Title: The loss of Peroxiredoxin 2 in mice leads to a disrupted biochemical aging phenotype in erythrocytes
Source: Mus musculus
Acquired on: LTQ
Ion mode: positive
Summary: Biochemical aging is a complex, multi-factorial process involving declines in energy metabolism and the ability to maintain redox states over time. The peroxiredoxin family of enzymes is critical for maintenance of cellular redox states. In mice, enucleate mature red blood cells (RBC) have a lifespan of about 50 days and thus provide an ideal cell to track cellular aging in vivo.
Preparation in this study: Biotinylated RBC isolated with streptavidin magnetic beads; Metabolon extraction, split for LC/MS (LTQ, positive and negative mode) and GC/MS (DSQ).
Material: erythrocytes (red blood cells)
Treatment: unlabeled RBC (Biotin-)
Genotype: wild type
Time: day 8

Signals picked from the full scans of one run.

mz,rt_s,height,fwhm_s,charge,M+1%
101.2,228,6.6e4,2,-,-
124.1,228,5.9e4,38,1,16
103.2,228,2.9e4,112,-,-
118.2,228,1.5e4,16,-,-
337.1,228,7.8e3,6,-,-
378.1,228,1.8e4,2,1,39
377.2,229,1.5e4,2,-,-
376.2,229,1.1e4,3,-,-
154.2,229,1.0e4,7,-,-
360.2,229,1.0e4,3,-,-
811.9,229,9.8e3,5,-,-
379.0,229,8.9e3,4,-,-
361.2,229,8.8e3,3,-,-
259.1,229,3.1e4,2,-,-
319.1,229,1.4e4,2,-,-
428.1,229,9.6e3,3,-,-
436.8,229,9.3e3,2,1,46
406.3,229,7.5e3,3,-,-
445.4,229,2.4e4,2,-,-
320.1,229,8.2e3,4,-,-
454.9,229,7.4e3,4,-,-
329.5,230,2.1e4,5,-,-
452.3,230,1.9e4,2,-,-
434.3,230,1.1e4,2,1,25
436.1,230,7.8e3,3,-,-
426.0,231,1.4e4,12,-,-
453.0,231,9.4e3,3,-,-
313.0,231,2.0e4,11,-,-
458.1,231,7.4e3,4,-,-
243.1,232,1.8e4,3,-,-
409.2,232,1.2e4,3,-,-
427.2,232,1.1e4,2,-,-
462.1,232,7.4e3,5,-,-
467.4,232,1.7e4,2,1,50
470.0,232,8.1e3,2,1,15
474.2,233,2.1e4,2,-,-
228.1,233,2.0e4,3,-,-
329.1,233,1.2e4,9,-,-
370.3,234,7.8e3,3,-,-
211.1,235,3.5e4,3,-,-
242.2,235,2.0e4,4,-,-
410.3,235,1.9e4,2,-,-
274.1,235,1.1e4,7,-,-
337.1,235,8.5e3,2,-,-
489.4,235,2.4e4,3,1,23
264.1,235,1.0e4,2,-,-
496.6,236,1.9e4,2,-,-
411.1,236,3.4e4,4,-,-
310.2,236,2.8e4,2,-,-
398.2,236,9.8e3,3,-,-
303.2,237,1.2e4,3,-,-
319.0,237,1.5e4,2,-,-
326.2,237,1.4e4,2,-,-
321.0,237,1.4e4,3,-,-
301.1,237,1.4e4,12,-,-
302.1,237,1.3e4,5,-,-
320.1,237,1.1e4,4,-,-
409.9,237,2.0e4,4,-,-
511.2,237,1.1e4,3,-,-
318.1,237,9.9e3,4,-,-
172.3,238,4.6e4,5,-,-
190.1,238,4.5e4,4,-,-
227.1,238,3.2e4,3,-,-
221.1,238,1.3e4,13,-,-
140.2,238,1.0e4,30,-,-
333.1,238,9.3e3,2,-,-
435.1,238,7.9e3,3,-,-
471.1,238,5.1e4,2,1,26
222.0,238,2.9e4,3,-,-
519.0,238,1.2e4,2,1,49
518.1,238,1.2e4,2,-,-
238.1,238,9.3e3,4,-,-
510.2,238,8.8e3,2,-,-
186.1,239,6.1e4,8,-,-
412.0,239,2.4e4,6,-,-
366.3,239,1.0e4,3,-,-
377.2,239,8.1e3,3,-,-
425.4,240,7.9e3,3,-,-
346.2,240,1.0e4,20,-,-
334.1,240,7.6e3,2,-,-
533.4,240,2.4e4,2,1,13
410.2,240,1.7e4,9,-,-
282.2,241,9.2e3,6,-,-
294.2,241,8.4e3,3,-,-
263.1,241,8.8e3,16,-,-
476.3,241,7.6e3,7,-,-
475.7,242,1.8e4,2,-,-
312.3,242,1.5e4,6,-,-
389.1,242,7.7e3,2,-,-
496.0,242,1.2e4,3,1,38
372.2,242,8.8e3,4,-,-
191.1,242,2.0e4,75,-,-
811.0,242,1.7e4,8,-,-
162.1,242,1.7e4,23,-,-
244.1,242,1.5e4,35,-,-
556.0,242,9.7e3,2,-,-
547.2,242,7.9e3,3,-,-
555.3,243,1.9e4,1,-,-
359.2,243,1.2e4,3,-,-
361.2,243,8.4e3,4,-,-
